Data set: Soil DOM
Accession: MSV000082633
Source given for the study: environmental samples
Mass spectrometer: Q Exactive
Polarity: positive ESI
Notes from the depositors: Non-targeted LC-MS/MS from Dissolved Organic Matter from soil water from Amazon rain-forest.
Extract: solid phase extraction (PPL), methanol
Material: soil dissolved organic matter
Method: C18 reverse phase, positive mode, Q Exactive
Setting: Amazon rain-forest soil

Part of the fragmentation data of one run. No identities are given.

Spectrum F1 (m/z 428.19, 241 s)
M/Z	I(rel)
189.0907	24
213.0899	23
231.1008	29
243.1009	23
245.0801	22
259.0958	26
269.1158	20
273.1103	21
287.0898	28
287.1266	27
297.1102	21
301.1054	24
305.1003	27
315.1205	25
319.1164	22
329.1000	24
329.1370	37
333.0956	22
333.1306	22
347.1104	46
347.1490	41
365.1211	47
365.1584	33
375.1024	36
375.1451	62
393.1115	100
393.1623	65
411.1215	59

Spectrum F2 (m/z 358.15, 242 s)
M/Z	I(rel)
173.0954	19
189.0902	18
191.0695	18
203.0696	20
217.0847	32
219.0645	20
219.1007	18
231.1004	19
233.0805	23
235.0952	24
245.0800	30
245.1155	19
263.0542	93
263.0870	45
277.0744	28
277.1077	35
277.1364	31
287.1267	26
291.0845	32
295.1160	47
305.0631	19
305.1005	38
305.1364	55
323.0742	46
323.1107	100
323.1478	62
341.1212	58
341.1581	24

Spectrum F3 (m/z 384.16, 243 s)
M/Z	I(rel)
215.1060	15
229.1206	16
243.1007	17
257.1165	19
261.1110	15
271.0588	18
271.0953	18
275.1268	14
277.0688	19
285.1107	23
285.1476	17
289.1056	21
289.1412	14
303.0844	15
303.1208	44
303.1570	17
307.1166	16
313.1052	15
319.0798	17
321.1318	35
331.0796	16
331.1163	45
331.1529	25
349.0894	39
349.1269	100
349.1637	29
367.1000	25
367.1378	62

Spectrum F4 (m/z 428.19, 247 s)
M/Z	I(rel)
125.0593	24
203.1056	27
215.1060	25
217.0857	25
273.1110	34
283.1317	26
287.0906	27
301.1054	41
301.1416	29
305.1005	30
315.0845	25
315.1212	29
319.1163	37
329.1006	25
329.1369	45
333.0953	45
333.1318	25
347.1100	44
347.1479	52
357.1321	30
365.1194	63
365.1610	41
375.1009	37
375.1444	89
393.1096	100
393.1603	86
411.1200	51
411.1666	31

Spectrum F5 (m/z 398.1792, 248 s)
M/Z	I(rel)
173.0955	14
215.1062	14
229.1219	14
247.0954	14
257.0803	16
257.1166	28
261.1110	18
271.1320	15
275.1267	19
285.1108	22
289.1056	14
299.1258	35
303.0836	17
303.1211	29
317.1002	30
317.1373	52
321.1330	18
327.1212	20
335.1105	31
335.1476	37
345.0951	24
345.1319	62
345.1685	24
363.1048	50
363.1427	100
363.1800	19
381.1093	45
381.1577	58

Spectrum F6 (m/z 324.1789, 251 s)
M/Z	I(rel)
101.0593	3
133.1008	4
135.1162	5
142.0491	4
147.1157	3
154.0492	25
168.0645	10
182.0807	9
189.1265	4
214.0985	3
228.0997	8
232.1069	3
240.1371	20
242.1162	10
246.1109	10
257.1395	11
260.1283	3
264.0869	5
264.1234	3
264.1582	12
288.1576	58
289.1052	4
292.0817	4
306.0964	4
306.1349	4
306.1678	36
307.1174	6
324.1796	100

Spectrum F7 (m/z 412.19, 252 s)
M/Z	I(rel)
227.1056	19
243.1000	24
257.1149	24
271.1311	23
273.1108	18
285.1108	31
285.1465	23
289.1055	28
299.0892	19
299.1261	27
303.1209	23
313.1050	19
313.1412	31
317.1008	29
331.1155	55
331.1525	42
335.1123	23
341.1369	20
349.1265	56
349.1635	19
359.1101	39
359.1490	52
366.2262	29
377.0832	18
377.1208	100
377.1595	68
395.1288	70
395.1706	27

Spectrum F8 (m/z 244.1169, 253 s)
M/Z	I(rel)
110.0596	2
124.0752	2
126.0544	26
138.0541	2
142.0858	3
152.0694	3
167.0698	3
170.0805	39
180.0647	20
181.0853	3
184.0957	5
188.0905	2
209.0807	2
209.1166	2
212.0908	100
227.0905	4
227.1269	2
244.1167	9

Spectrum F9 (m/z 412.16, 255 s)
M/Z	I(rel)
215.1057	22
227.1059	18
243.1008	22
245.1163	21
257.1159	21
271.0949	19
285.1109	23
285.1461	18
287.1258	20
299.1258	23
303.1207	32
313.1409	31
317.1008	32
331.1159	46
331.1524	42
335.1107	18
341.1370	19
345.0948	20
349.1266	42
349.1646	25
359.1102	37
359.1474	60
363.1061	19
377.1211	100
377.1593	64
395.1298	82
395.1709	25
412.1574	27

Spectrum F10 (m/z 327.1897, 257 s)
M/Z	I(rel)
84.0808	2
109.0646	2
112.0754	2
148.1117	2
152.1065	5
161.0594	2
161.0953	2
164.1061	3
166.1220	6
175.0750	2
183.1485	7
193.1332	12
207.0645	3
217.0852	2
231.1006	3
249.0735	3
277.0695	2
277.1539	4
281.1845	2
291.1212	2
295.0786	2
295.1638	100
309.0913	2
309.1329	2
309.1793	62
327.1914	31

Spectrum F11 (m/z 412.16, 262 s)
M/Z	I(rel)
201.0895	18
227.1060	18
243.0997	24
243.1372	19
257.1164	21
271.0948	24
273.1105	18
285.1096	21
287.1258	20
289.1052	23
299.1261	25
303.1209	26
313.1414	30
317.1006	29
317.1370	19
331.1158	43
331.1526	36
341.1366	27
345.0956	21
349.1266	47
349.1641	21
359.1100	34
359.1476	55
377.1212	100
377.1589	70
395.1277	62
395.1791	35
412.1573	19

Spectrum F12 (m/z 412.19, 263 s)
M/Z	I(rel)
159.0798	20
215.1052	26
227.1053	20
229.1214	24
257.1169	22
271.0953	22
271.1313	34
285.1114	23
289.1055	29
299.0894	23
299.1261	25
303.1213	20
313.1045	19
313.1419	31
317.1003	28
317.1371	31
331.1195	46
331.1524	43
335.1488	20
341.1366	26
349.1264	58
349.1642	28
359.1106	40
359.1478	61
377.1212	100
377.1594	89
395.1266	70
395.1702	37

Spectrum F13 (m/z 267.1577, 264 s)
M/Z	I(rel)
99.0437	42
109.0643	28
119.0850	32
123.0799	31
133.1007	31
135.0798	35
145.1006	40
149.0956	26
161.0954	49
171.1161	48
173.0952	33
179.0697	27
179.1055	43
185.1316	36
189.0901	38
189.1264	52
191.1054	49
203.1056	29
203.1419	44
207.0637	44
207.0999	33
213.1262	28
221.1158	28
221.1519	30
231.1369	100
249.1110	35
249.1474	99
267.1579	33

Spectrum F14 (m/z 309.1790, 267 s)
M/Z	I(rel)
189.0896	2
231.1494	3
249.0746	2
249.1586	100
263.1739	10
277.1532	10
281.1844	4
291.1213	2
309.1782	10

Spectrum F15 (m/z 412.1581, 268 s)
M/Z	I(rel)
137.0592	23
227.1070	27
243.1371	23
257.1155	29
271.0956	24
271.1305	29
285.1108	30
285.1463	24
289.1059	29
299.1260	32
303.1210	30
313.1047	25
313.1414	38
317.1005	30
317.1372	26
331.1215	46
331.1530	44
335.1110	30
341.1375	25
349.1265	60
349.1641	32
359.1107	47
359.1477	75
377.1208	100
377.1593	90
395.1281	81
395.1703	29
412.1580	51

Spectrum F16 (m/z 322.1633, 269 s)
M/Z	I(rel)
112.0390	3
121.1005	5
124.0388	28
138.0542	9
150.0541	4
152.0697	3
162.0542	6
190.0855	3
192.1009	6
202.0852	22
206.0804	2
216.1011	7
218.0801	8
220.1328	2
230.1156	4
244.1321	100
254.1163	13
262.1423	20
272.1267	54
290.0667	2
290.1371	36
304.1184	3
304.1527	25
322.1637	70

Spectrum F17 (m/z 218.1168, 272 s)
M/Z	I(rel)
174.0909	11
202.0854	30
203.0933	100
218.1169	84

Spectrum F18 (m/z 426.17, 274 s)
M/Z	I(rel)
187.1108	15
189.0904	18
227.1060	17
243.1015	17
257.1167	16
267.1004	17
269.1159	16
285.1104	24
285.1465	17
287.1263	18
299.1270	19
313.1052	21
317.1369	21
327.1211	23
327.1578	20
331.1167	32
345.1319	45
345.1693	17
349.1272	18
359.1110	16
363.1426	43
373.1253	53
373.1679	32
391.0983	16
391.1355	100
391.1762	30
409.1469	64
426.1749	32

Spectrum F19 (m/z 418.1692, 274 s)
M/Z	I(rel)
95.0489	37
99.0438	55
109.0645	43
111.0436	36
123.0801	36
137.0584	44
141.0541	37
149.0590	39
153.0540	39
163.0747	38
165.0906	41
203.0697	36
231.1008	35
263.0902	35
277.1062	52
291.0853	35
305.1003	58
323.0749	38
323.1114	58
337.1261	62
347.1468	35
351.1068	52
355.1382	36
365.1188	65
365.1599	71
365.1955	36
383.0938	38
383.1326	100

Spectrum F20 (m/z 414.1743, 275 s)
M/Z	I(rel)
213.0911	21
229.1215	19
231.1012	20
245.1161	22
255.1007	20
259.0934	18
273.1105	29
287.1263	20
291.1212	28
301.1053	27
301.1417	20
305.1367	25
315.1210	28
319.0795	21
319.1162	43
333.1319	56
333.1687	21
337.1273	19
343.1202	19
343.1507	20
347.1115	24
351.1425	49
361.1267	60
361.1638	38
379.0992	21
379.1370	100
379.1756	36
397.1484	65

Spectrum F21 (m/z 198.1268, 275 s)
M/Z	I(rel)
84.0806	5
91.0539	100
106.0647	4
138.0908	11
181.1004	7
184.0961	3
198.1275	11

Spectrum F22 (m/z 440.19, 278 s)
M/Z	I(rel)
163.0747	23
243.1008	27
253.1213	25
257.1164	25
271.0960	22
271.1315	27
285.1106	28
299.1258	35
313.1411	31
317.1001	22
317.1373	29
327.1210	26
331.1520	24
341.1376	38
345.0956	23
345.1324	31
359.1102	28
359.1474	56
363.1429	21
369.1294	27
377.1167	38
377.1614	50
387.1410	62
387.1805	28
405.1133	38
405.1554	100
423.1229	38
423.1712	58

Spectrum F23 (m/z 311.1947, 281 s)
M/Z	I(rel)
82.0649	6
84.0803	4
99.0437	4
101.0593	26
110.0596	15
112.0750	4
128.0700	86
129.0540	11
150.0905	4
152.1064	79
164.1063	13
166.1219	23
183.1484	38
191.0697	4
205.0847	4
205.1218	4
209.0436	5
215.1064	6
219.0641	5
219.1006	4
233.0803	7
233.1162	5
250.1429	12
261.1588	6
279.0855	4
279.1688	100
293.1369	5
311.1949	98

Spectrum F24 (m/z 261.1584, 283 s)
M/Z	I(rel)
84.0807	3
106.0650	2
112.0752	42
134.0958	11
141.0541	2
162.0907	89
173.0957	2
180.1098	2
201.0902	2
208.1041	6
219.1492	3
226.1149	3
243.0997	2
244.1248	4
261.1587	100

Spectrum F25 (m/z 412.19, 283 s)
M/Z	I(rel)
173.0953	27
215.1064	22
243.1007	23
257.1171	25
271.0956	23
271.1311	27
285.1109	25
285.1470	23
289.1059	32
289.1417	24
299.0896	23
299.1268	34
303.1212	31
313.1420	31
317.1004	38
317.1373	35
331.1160	38
331.1522	55
341.1373	35
349.1258	47
349.1643	36
359.1105	44
359.1476	62
363.1066	23
377.1211	99
377.1590	100
395.1256	58
395.1756	56

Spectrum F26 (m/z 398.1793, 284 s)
M/Z	I(rel)
213.1594	18
215.1057	18
229.1214	15
231.1016	19
257.1161	21
261.1106	16
271.1313	23
275.1252	20
285.1108	23
289.1050	17
289.1420	22
299.1266	27
299.1627	16
303.0853	17
303.1211	27
317.1368	48
317.1739	18
321.1319	19
335.1108	18
335.1476	43
345.1317	48
345.1693	28
349.1276	15
363.1047	37
363.1427	100
363.1801	29
381.1070	23
381.1546	62

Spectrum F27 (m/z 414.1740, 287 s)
M/Z	I(rel)
115.0746	18
189.0906	19
203.1054	18
231.0993	18
245.1163	22
259.1306	17
273.1108	29
287.1261	26
291.1209	20
301.1057	27
301.1412	18
305.1005	19
305.1368	23
315.1209	22
319.1163	39
333.1315	50
333.1683	18
337.1271	17
347.1114	20
351.1424	45
361.1263	46
361.1634	42
365.1220	17
379.0988	17
379.1369	100
379.1757	34
397.1470	43
414.1759	19

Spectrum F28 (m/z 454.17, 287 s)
M/Z	I(rel)
137.0592	33
175.0746	25
189.0902	28
199.1108	25
229.0852	26
281.1150	27
285.1107	34
295.1321	26
299.1256	30
313.1416	37
327.1218	30
331.1151	34
341.1371	35
345.1316	28
355.1522	44
359.1109	31
359.1490	39
373.1237	44
373.1656	51
383.1467	26
391.1328	54
391.1762	29
401.1188	33
401.1601	66
419.1225	100
419.1802	77
437.1312	41
437.1818	48

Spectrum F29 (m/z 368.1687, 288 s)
M/Z	I(rel)
142.0493	13
154.0491	17
173.0954	16
191.1059	22
201.0901	15
226.0845	16
233.1165	17
245.1164	16
248.1266	18
259.1310	13
269.1057	23
272.1265	48
287.1259	20
290.1380	22
300.1216	50
305.1366	25
315.1211	19
315.1572	17
318.1323	33
332.1480	61
333.0957	16
333.1318	50
333.1682	31
350.1594	98
351.1054	16
351.1423	55
351.1792	13
368.1706	100

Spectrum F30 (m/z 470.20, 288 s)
M/Z	I(rel)
135.0800	32
137.0593	41
159.0804	31
161.0957	30
163.0748	35
165.0540	31
167.0699	35
173.0953	36
175.0749	31
257.1153	31
283.1316	32
301.1422	33
311.1263	38
315.1208	38
329.1375	34
343.1529	35
357.1334	32
371.1479	63
375.1055	40
375.1451	57
389.1607	52
399.1408	33
407.1225	50
407.1775	50
417.1523	89
435.1174	37
435.1690	100
453.1263	43

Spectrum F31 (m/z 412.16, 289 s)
M/Z	I(rel)
167.0697	35
243.1007	26
257.1165	34
271.0955	31
271.1295	32
275.1272	24
285.1105	26
285.1429	28
289.1053	32
289.1419	24
299.1262	36
303.1206	24
313.1052	23
313.1422	34
317.1372	33
331.1156	32
331.1526	61
341.1373	26
349.1265	54
349.1637	45
359.1104	30
359.1475	89
363.1054	32
377.1206	90
377.1592	100
395.1261	60
395.1754	53
412.1540	30

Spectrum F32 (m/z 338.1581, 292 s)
M/Z	I(rel)
154.0492	31
168.0647	16
192.0649	4
214.0853	4
222.1116	4
226.1215	10
228.1010	8
232.0959	9
236.0912	5
242.1175	4
243.1227	5
248.0912	10
253.1097	6
260.1273	6
271.1199	5
274.1425	53
284.1271	4
292.1532	12
302.1370	42
303.0847	4
303.1211	8
303.1577	4
306.0957	5
320.1483	100
321.1316	14
321.1679	4
323.0760	9
338.1593	29

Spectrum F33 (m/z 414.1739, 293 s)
M/Z	I(rel)
189.0903	19
231.1003	23
245.1164	24
255.1009	21
259.0952	23
273.1109	28
287.1268	24
291.1212	27
301.1050	31
301.1413	22
305.1370	27
315.1212	26
315.1571	29
319.0794	18
319.1161	38
333.1315	45
333.1683	24
343.1531	20
347.0743	19
347.1115	27
351.1426	50
361.1263	50
361.1636	47
365.1224	27
379.0988	19
379.1371	100
379.1754	45
397.1462	56

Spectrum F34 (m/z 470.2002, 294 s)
M/Z	I(rel)
109.0644	33
135.0798	31
137.0592	33
167.0697	33
201.0903	31
203.1062	32
217.0849	45
257.1156	30
283.1311	39
297.1104	43
311.1253	37
329.1000	31
329.1362	36
339.1216	31
343.1526	39
357.1326	46
371.1477	53
375.1429	38
389.1200	37
389.1613	69
399.1429	31
403.1380	38
407.1303	39
407.1708	40
417.1519	80
435.1204	52
435.1695	100
453.1783	40

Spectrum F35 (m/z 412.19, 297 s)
M/Z	I(rel)
167.0698	64
257.1154	25
271.1318	29
275.1258	23
285.1102	22
285.1424	24
287.1256	21
289.1087	24
289.1417	22
299.0898	20
299.1265	33
303.1210	27
313.1416	32
317.1006	26
317.1367	28
331.1162	29
331.1525	52
341.1372	26
345.1329	21
349.1298	36
349.1620	36
359.1102	28
359.1473	58
359.1853	23
377.1205	61
377.1583	100
395.1244	43
395.1747	52

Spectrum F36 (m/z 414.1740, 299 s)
M/Z	I(rel)
229.1219	21
231.1009	25
245.1160	25
259.0970	20
273.1106	28
273.1465	20
277.1052	24
287.1262	27
291.1211	27
301.1051	32
301.1415	24
305.1368	26
315.1206	30
315.1572	24
319.1158	42
319.1526	20
333.1314	56
333.1685	27
337.1255	26
343.1526	24
347.1109	29
351.1416	43
361.1263	54
361.1638	46
365.1208	23
379.1366	100
379.1753	54
397.1475	53

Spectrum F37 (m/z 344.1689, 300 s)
M/Z	I(rel)
133.1000	20
151.0742	19
161.0951	17
175.1110	18
189.0906	18
193.1212	22
203.1060	23
207.1006	28
221.1164	47
231.1008	33
235.0957	18
239.1266	97
249.0746	29
249.1107	40
263.1265	39
267.1209	22
277.1055	36
281.1369	41
291.1211	49
291.1575	29
295.0797	21
295.1157	30
309.0944	30
309.1312	100
309.1679	33
314.0998	17
327.1423	51
329.1252	16

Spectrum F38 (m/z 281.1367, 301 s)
M/Z	I(rel)
99.0436	33
109.0643	29
119.0850	31
133.1004	32
147.0798	35
161.0590	44
161.0952	55
163.0749	30
175.0746	42
175.1109	52
189.0901	34
189.1263	28
193.0846	28
203.0692	57
203.1058	72
217.1214	50
221.0441	41
221.0792	52
221.1152	54
231.0995	27
235.1320	44
245.1160	43
249.0386	27
249.0747	31
249.1109	28
263.0899	41
263.1262	100
281.1355	99

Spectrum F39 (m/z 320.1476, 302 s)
M/Z	I(rel)
147.0800	3
149.0592	4
154.0491	27
162.0543	3
165.0904	3
187.0622	4
193.0484	3
193.0852	3
211.0592	4
225.0753	4
226.1218	3
228.1005	3
236.0892	3
243.0857	4
243.1231	4
248.0904	16
253.0703	3
253.1077	9
256.0953	4
260.1262	4
271.0807	5
271.1183	6
274.1421	15
284.1268	3
285.1317	3
292.1526	17
302.1369	37
320.1480	100

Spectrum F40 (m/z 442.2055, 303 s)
M/Z	I(rel)
163.0743	30
175.0748	31
231.1009	35
257.1152	32
273.1104	30
287.1262	34
301.1052	33
301.1419	30
315.1210	39
319.1152	33
329.1000	31
329.1365	44
333.1313	39
343.1528	39
347.1148	40
347.1459	44
361.1240	49
361.1633	62
375.1462	30
379.1329	72
379.1820	38
389.1193	42
389.1600	86
393.1131	32
407.1297	100
407.1696	94
425.1357	54
425.1820	35

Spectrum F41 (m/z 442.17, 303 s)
M/Z	I(rel)
109.0643	31
137.0592	33
213.0910	33
219.1010	31
229.1215	32
231.1006	35
273.1108	41
287.1258	34
301.1058	34
301.1420	41
319.1160	54
329.1364	45
333.1320	52
343.1526	43
347.1106	52
347.1481	40
361.1291	46
361.1633	59
365.1212	32
371.1483	35
375.1040	37
375.1460	38
379.1362	66
389.1115	41
389.1596	94
407.1232	100
407.1764	100
425.1354	62

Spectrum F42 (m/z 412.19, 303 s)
M/Z	I(rel)
163.0744	16
167.0695	63
229.1212	18
253.1221	18
257.1163	20
271.1313	23
275.1263	16
285.1106	17
285.1447	20
289.1420	23
299.1259	26
303.1213	20
313.1414	27
317.1002	26
317.1369	28
331.1156	22
331.1526	52
335.1461	16
341.1357	17
345.1323	24
349.1264	33
349.1633	33
359.1099	22
359.1471	59
377.1199	50
377.1580	100
395.1224	36
395.1740	48

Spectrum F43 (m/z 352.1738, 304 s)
M/Z	I(rel)
121.1006	2
154.0492	23
168.0647	7
182.0800	2
192.0642	3
200.0821	2
203.1060	3
214.0852	7
226.1217	21
228.1007	8
232.0956	6
243.1239	11
246.1110	2
248.0900	3
253.1080	7
256.0957	3
271.1214	2
274.1423	100
284.1263	7
292.1521	7
302.1368	59
317.1363	4
317.1736	2
320.1477	16
334.1635	20
335.1476	4
352.1745	48

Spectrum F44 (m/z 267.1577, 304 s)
M/Z	I(rel)
93.0694	10
99.0436	12
101.0592	12
105.0695	12
107.0850	17
119.0850	13
121.1006	16
123.0799	14
125.0591	13
131.0849	10
133.1006	11
147.0798	12
149.0954	27
161.0953	15
167.1059	27
179.1058	10
189.0901	16
189.1265	20
191.1056	25
207.0643	15
207.1003	15
207.1366	14
209.1162	100
221.1162	10
231.1366	18
249.1107	30
249.1472	40
267.1576	35

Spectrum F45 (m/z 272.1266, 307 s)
M/Z	I(rel)
94.0647	10
95.0850	2
107.0851	2
109.0641	1
119.0847	1
121.1006	19
123.0798	8
135.1161	23
149.0952	2
161.1321	1
163.0743	1
177.0902	4
179.1420	8
181.0850	1
191.1056	3
195.0641	1
195.1005	4
205.0847	1
209.1159	2
219.1008	3
219.1368	1
223.0953	2
237.1110	10
237.1472	1
242.0799	5
255.1213	7
257.1032	7
272.1265	100

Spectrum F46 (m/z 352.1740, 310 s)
M/Z	I(rel)
125.0470	4
142.0490	4
154.0493	39
165.0898	4
168.0648	10
180.0641	4
182.0807	5
192.0639	4
200.0672	4
203.1064	5
214.0850	8
222.1115	9
226.1218	20
228.1006	10
232.0958	19
243.1227	9
248.0904	9
253.1075	7
271.1220	4
274.1424	100
284.1267	7
292.1524	26
302.1368	64
317.1367	7
320.1476	55
334.1639	36
335.1478	8
352.1749	82

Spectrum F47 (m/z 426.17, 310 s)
M/Z	I(rel)
173.0950	21
185.0956	21
227.1060	24
229.1221	20
241.1211	19
271.0950	20
285.1107	21
299.1259	27
301.1385	20
303.1213	35
313.1411	29
317.1370	27
327.1581	26
331.1158	38
331.1522	22
345.1319	52
345.1688	38
349.1268	23
363.1419	44
363.1798	19
373.1247	28
373.1636	49
377.1211	19
391.1363	100
391.1761	53
409.1437	52
409.1869	20
426.1748	26

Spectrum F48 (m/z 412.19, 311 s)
M/Z	I(rel)
203.1058	16
211.1102	17
229.1211	17
243.1010	17
253.1220	19
257.1157	24
271.1313	22
285.1105	21
289.1421	18
299.1256	35
303.1210	21
313.1411	32
317.1002	23
317.1369	32
331.1161	23
331.1525	58
341.1361	21
345.1324	21
349.1262	33
349.1634	36
359.1100	18
359.1470	55
359.1848	19
363.1440	17
377.1198	53
377.1581	100
395.1230	39
395.1755	41

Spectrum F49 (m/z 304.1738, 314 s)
M/Z	I(rel)
81.0696	16
101.0593	21
109.0644	22
129.0540	15
141.0903	45
149.0952	16
151.1111	18
153.0903	12
154.0492	26
163.1112	19
167.0693	12
167.1059	23
173.0955	19
177.0900	23
181.0851	11
191.1058	44
195.1007	75
209.0803	13
209.1162	31
219.1007	34
227.0903	16
237.0761	13
237.1110	100
251.1266	61
255.0858	16
255.1216	18
269.1371	40
287.1470	47

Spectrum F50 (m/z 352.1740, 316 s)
M/Z	I(rel)
142.0488	4
154.0492	38
168.0646	10
192.0641	5
214.0855	7
222.1116	7
226.1217	19
228.1006	11
232.0959	19
236.0906	4
243.1212	10
248.0909	9
253.1069	7
256.0966	6
271.1226	5
274.1423	100
284.1272	6
289.1423	5
292.1525	26
299.1261	5
302.1369	60
317.1371	13
317.1738	5
320.1479	58
334.1644	35
335.1111	5
335.1479	16
352.1749	90

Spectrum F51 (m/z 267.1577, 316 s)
M/Z	I(rel)
99.0437	16
107.0851	16
119.0849	16
123.0800	18
125.0592	19
145.1006	13
147.0796	17
149.0956	24
161.0954	21
167.1059	24
175.0747	16
179.1057	14
189.0541	14
189.0901	22
189.1265	23
191.1058	30
193.0850	13
203.1061	13
203.1425	15
207.0644	24
207.1006	19
207.1368	17
209.1163	100
221.1166	16
231.1371	27
249.1109	21
249.1474	49
267.1578	40
